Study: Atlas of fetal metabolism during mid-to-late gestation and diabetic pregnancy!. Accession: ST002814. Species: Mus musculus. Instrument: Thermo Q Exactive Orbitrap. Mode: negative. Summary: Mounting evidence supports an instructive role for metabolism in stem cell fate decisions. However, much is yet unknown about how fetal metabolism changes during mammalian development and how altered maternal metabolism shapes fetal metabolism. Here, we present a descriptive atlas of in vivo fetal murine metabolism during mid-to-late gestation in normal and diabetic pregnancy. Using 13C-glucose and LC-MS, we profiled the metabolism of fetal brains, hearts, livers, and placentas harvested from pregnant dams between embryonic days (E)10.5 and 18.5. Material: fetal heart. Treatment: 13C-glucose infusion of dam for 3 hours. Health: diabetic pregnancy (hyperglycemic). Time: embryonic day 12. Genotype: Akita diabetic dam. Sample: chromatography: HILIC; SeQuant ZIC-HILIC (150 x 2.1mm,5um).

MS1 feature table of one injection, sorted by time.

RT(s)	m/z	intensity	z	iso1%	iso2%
1388	108.0200	8.2e3	-	-	-
1391	182.9557	1.2e5	-	-	-
1391	120.0437	3.0e4	-	-	-
1391	290.9009	1.8e4	-	-	-
1391	235.9522	1.6e4	-	-	-
1391	121.0642	1.2e4	-	-	-
1395	182.9406	2.6e4	-	-	-
1395	167.0521	2.3e4	-	-	-
1395	200.9103	1.4e4	-	-	-
1395	287.9913	1.3e4	-	-	-
1395	306.0017	1.3e4	-	-	-
1395	112.9975	1.1e4	-	-	-
1395	101.9792	9.1e3	-	-	-
1395	220.8857	8.8e3	-	-	-
1399	184.9864	3.7e4	-	-	-
1399	166.0759	2.1e4	-	-	-
1399	166.0311	1.2e4	-	-	-
1399	280.9017	1.1e4	-	-	-
1399	96.9832	1.1e4	-	-	-
1399	358.8786	8.4e3	-	-	-
1399	135.0282	8.2e3	-	-	-
1402	166.0601	1.9e4	-	-	-
1402	226.9244	1.1e4	-	-	-
1402	94.0282	8.4e3	-	-	-
1405	411.0876	1.2e4	-	-	-
1409	182.9366	1.0e5	-	-	-
1409	182.9869	9.5e4	-	-	-
1409	183.0288	6.7e4	-	-	-
1409	186.9319	3.6e4	-	-	-
1409	139.0053	3.5e4	-	-	-
1413	184.9365	8.5e4	-	-	-
1413	167.0519	1.9e4	-	-	-
1413	373.9796	1.3e4	-	-	-
1413	94.9688	1.2e4	-	-	-
1413	135.9259	8.3e3	-	-	-
1416	224.9290	2.9e4	-	-	-
1416	607.1103	9.8e3	-	-	-
1420	138.9422	1.5e4	-	-	-
1420	105.0176	1.1e4	-	-	-
1420	99.0183	9.3e3	-	-	-
1420	97.0278	9.0e3	-	-	-
1424	396.0237	5.3e4	-	-	-
1424	139.0053	3.7e4	-	-	-
1424	166.0452	2.0e4	-	-	-
1424	141.9360	1.7e4	-	-	-
1424	126.9033	1.1e4	-	-	-
1424	269.1017	1.0e4	-	-	-
1424	135.9608	8.6e3	-	-	-
1427	184.9514	4.2e4	-	-	-
1431	94.9914	9.3e4	-	-	-
1431	116.9327	2.2e4	-	-	-
1431	124.0056	1.0e4	-	-	-
1431	164.9499	9.3e3	-	-	-
1434	139.9364	6.1e4	-	-	-
1434	167.0518	2.2e4	-	-	-
1434	275.9338	1.2e4	-	-	-
1434	412.9840	9.8e3	-	-	-
1438	182.9343	1.2e5	-	-	-
1438	258.9197	5.2e4	-	-	-
1438	184.9315	3.9e4	-	-	-
1438	79.9554	2.9e4	-	-	-
1438	166.0285	2.3e4	-	-	-
1438	398.0190	2.2e4	-	-	-
1438	248.5804	1.5e4	-	-	-
1438	136.9406	1.5e4	-	-	-
1438	207.1011	1.1e4	-	-	-
1438	227.1638	1.1e4	-	-	-
1438	294.0614	1.0e4	-	-	-
1438	208.0410	8.5e3	-	-	-
1442	183.0301	4.2e4	-	-	-
1442	374.0421	2.4e4	-	-	-
1442	248.9719	1.2e4	-	-	-
1442	156.0107	9.2e3	-	-	-
1442	111.9357	8.3e3	-	-	-
1449	184.8924	1.6e4	-	-	-
1449	186.5163	1.5e4	-	-	-
1449	380.9037	9.5e3	-	-	-
1452	184.9519	4.1e4	-	-	-
1452	136.9467	3.5e4	-	-	-
1452	257.9233	1.9e4	-	-	-
1452	109.9402	1.8e4	-	-	-
1452	166.1096	1.5e4	-	-	-
1452	299.9119	1.1e4	-	-	-
1452	187.1321	9.9e3	-	-	-
1456	183.0276	7.7e4	-	-	-
1456	182.9965	4.9e4	-	-	-
1456	182.8949	4.0e4	-	-	-
1456	242.9599	1.3e4	-	-	-
1456	139.0748	1.1e4	-	-	-
1456	132.0285	9.0e3	-	-	-
1460	276.9305	4.2e4	-	-	-
1460	114.9346	3.9e4	-	-	-
1460	164.9822	1.9e4	-	-	-
1460	297.9158	1.3e4	-	-	-
1460	183.0022	1.3e4	-	-	-
1460	607.1110	1.1e4	-	-	-
1460	241.1796	9.4e3	-	-	-
1460	277.9302	8.6e3	-	-	-
1463	180.1016	1.1e4	-	-	-
1463	223.0270	1.1e4	-	-	-
1463	97.0391	1.1e4	-	-	-
1463	155.0332	9.2e3	-	-	-
1463	240.1226	8.7e3	-	-	-
1467	298.9120	4.4e4	-	-	-
1467	184.9852	2.9e4	-	-	-
1467	491.9882	1.4e4	-	-	-
1467	288.1201	1.1e4	-	-	-
1467	123.0434	9.3e3	-	-	-
1467	376.0373	9.3e3	-	-	-
1467	242.2194	8.8e3	-	-	-
1467	168.1013	8.7e3	-	-	-
1470	294.1777	1.2e4	-	-	-
1470	146.9857	1.1e4	-	-	-
1470	99.0065	1.1e4	-	-	-
1474	85.0279	1.5e5	1	5	-
1474	182.9820	1.5e4	-	-	-
1474	104.9984	1.4e4	-	-	-
1474	186.0753	1.0e4	-	-	-
1474	408.1674	8.2e3	-	-	-
1478	199.9523	1.5e4	-	-	-
1478	194.0807	1.2e4	-	-	-
1478	258.1123	1.0e4	-	-	-
1478	182.7650	9.6e3	-	-	-
1481	163.9858	1.1e4	-	-	-
1481	136.0387	9.5e3	-	-	-
1485	182.9250	2.2e4	-	-	-
1485	196.0960	1.0e4	-	-	-
1485	282.2790	8.4e3	-	-	-
1488	182.9545	1.4e5	-	-	-
1488	91.0294	1.1e4	-	-	-
1488	302.9265	1.0e4	-	-	-
1488	194.9386	1.0e4	-	-	-
1488	244.1694	9.3e3	-	-	-
1488	275.0910	8.6e3	-	-	-
1492	182.9297	5.9e4	-	-	-
1492	184.9512	4.5e4	-	-	-
1492	336.8969	1.8e4	-	-	-
1492	184.9261	1.5e4	-	-	-
1492	279.2317	1.1e4	-	-	-
1492	292.1905	1.0e4	-	-	-
1492	168.0287	9.8e3	-	-	-
1492	259.9195	8.3e3	-	-	-
1496	238.0937	1.1e4	-	-	-
1496	225.0756	9.0e3	-	-	-
1496	137.0258	8.5e3	-	-	-
1499	183.1599	9.8e3	-	-	-
1499	117.0904	9.3e3	-	-	-
1499	420.1677	8.7e3	-	-	-
1503	99.0067	1.1e4	-	-	-
1503	179.9873	1.1e4	-	-	-
1503	213.1479	9.0e3	-	-	-
1503	211.1435	8.9e3	-	-	-
1503	414.0113	8.9e3	-	-	-
1506	166.0380	1.2e4	-	-	-
1506	379.1359	9.5e3	-	-	-
1506	194.1174	9.5e3	-	-	-
1506	99.0183	9.2e3	-	-	-
1506	211.0961	9.0e3	-	-	-
1506	360.8863	8.8e3	-	-	-
1506	123.0434	8.5e3	-	-	-
1506	193.0855	8.5e3	-	-	-
1510	182.9785	5.1e4	-	-	-
1510	182.9443	4.5e4	-	-	-
1510	167.0521	2.7e4	-	-	-
1510	184.9413	1.4e4	-	-	-
1514	184.9758	1.5e4	-	-	-
1514	454.1728	9.3e3	-	-	-
1517	79.9554	3.8e4	-	-	-
1517	166.0764	2.6e4	-	-	-
1517	169.0855	2.3e4	-	-	-
1517	221.1533	1.0e4	-	-	-
1517	167.9957	8.3e3	-	-	-
1521	166.0644	2.2e4	-	-	-
1521	120.9706	1.2e4	-	-	-
1521	267.1076	1.1e4	-	-	-
1521	72.0075	1.1e4	-	-	-
1521	167.1062	9.1e3	-	-	-
1521	172.0600	8.5e3	-	-	-
1524	94.9914	3.2e4	-	-	-
1524	166.0600	2.4e4	-	-	-
1524	166.0449	2.3e4	-	-	-
1524	123.0071	8.3e3	-	-	-
1528	282.2790	1.2e4	-	-	-
1528	241.1797	9.3e3	-	-	-
1528	312.1439	8.9e3	-	-	-
1531	182.8937	1.6e4	-	-	-
1531	181.0852	1.1e4	-	-	-
1531	142.9944	9.0e3	-	-	-
1535	257.2383	1.1e4	-	-	-
1535	99.0060	1.0e4	-	-	-
1535	95.0234	8.8e3	-	-	-
1538	182.9265	2.2e4	-	-	-
1542	183.0022	1.5e4	-	-	-
1542	408.1675	1.0e4	-	-	-
1542	269.1384	8.8e3	-	-	-
1545	183.0291	6.8e4	-	-	-
1545	182.8961	5.5e4	-	-	-
1545	198.0755	9.1e3	-	-	-
1549	221.0806	1.0e4	-	-	-
1549	112.9976	9.1e3	-	-	-
1553	308.0561	9.9e3	-	-	-
1553	398.1321	9.2e3	-	-	-
1556	167.0521	2.6e4	-	-	-
1556	166.0303	2.3e4	-	-	-
1556	112.0024	8.9e3	-	-	-
1563	168.1013	1.1e4	-	-	-
1563	97.0391	9.6e3	-	-	-
1563	373.9798	9.2e3	-	-	-
1567	166.0453	2.6e4	-	-	-
1570	288.1203	1.1e4	-	-	-
1570	154.9456	8.7e3	-	-	-
1570	172.0601	8.7e3	-	-	-
1574	180.1016	1.1e4	-	-	-
1574	170.0935	8.9e3	-	-	-
1577	166.0643	2.0e4	-	-	-
1577	179.0699	9.9e3	-	-	-
1581	182.9903	1.3e5	-	-	-
1581	182.9296	5.7e4	-	-	-
1581	184.9880	4.4e4	-	-	-
1581	166.0773	2.8e4	-	-	-
1581	167.0521	2.5e4	-	-	-
1585	183.0295	7.2e4	-	-	-
1585	166.1097	1.6e4	-	-	-
1585	292.1906	9.3e3	-	-	-
1585	139.0383	8.4e3	-	-	-
1588	183.0279	7.5e4	-	-	-
1588	182.9965	4.9e4	-	-	-
1588	185.0268	2.7e4	-	-	-
1588	157.0601	1.0e4	-	-	-
1588	136.0387	9.6e3	-	-	-
1588	256.0847	9.1e3	-	-	-
1588	290.9009	8.3e3	-	-	-
1592	309.1696	9.4e3	-	-	-
1595	182.9784	5.1e4	-	-	-
1595	184.9516	4.5e4	-	-	-
1595	398.1321	9.0e3	-	-	-
1599	77.0129	1.9e4	-	-	-
1599	184.9764	1.4e4	-	-	-
1602	184.9663	1.0e5	-	-	-
1602	182.9454	4.5e4	-	-	-
1602	186.0753	9.2e3	-	-	-
1602	420.1676	8.9e3	-	-	-
1602	95.0234	8.6e3	-	-	-
1606	166.0670	2.1e4	-	-	-
1606	166.0382	1.2e4	-	-	-
1609	182.9550	1.5e5	-	-	-
1609	105.0176	9.9e3	-	-	-
1609	146.9857	8.8e3	-	-	-
1613	182.9341	9.7e4	-	-	-
1613	611.1114	9.4e3	-	-	-
1613	360.8863	8.2e3	-	-	-
1616	184.9518	4.4e4	-	-	-
1616	167.0520	2.7e4	-	-	-
1620	182.9813	4.0e4	-	-	-
1620	184.9777	1.2e4	-	-	-
1620	198.0754	8.3e3	-	-	-
1626	182.9869	1.0e5	-	-	-
1626	184.9320	4.0e4	-	-	-
1630	182.8974	6.1e4	-	-	-
1630	290.9010	8.4e3	-	-	-
1633	166.0643	2.1e4	-	-	-
1637	183.0270	6.6e4	-	-	-
1637	184.9863	3.7e4	-	-	-
1637	167.0521	2.9e4	-	-	-
1637	166.0751	2.4e4	-	-	-
1640	182.8964	5.6e4	-	-	-
1644	184.9662	1.0e5	-	-	-
1644	172.0600	1.0e4	-	-	-
1657	184.9842	1.4e4	-	-	-
1671	182.9982	2.5e4	-	-	-
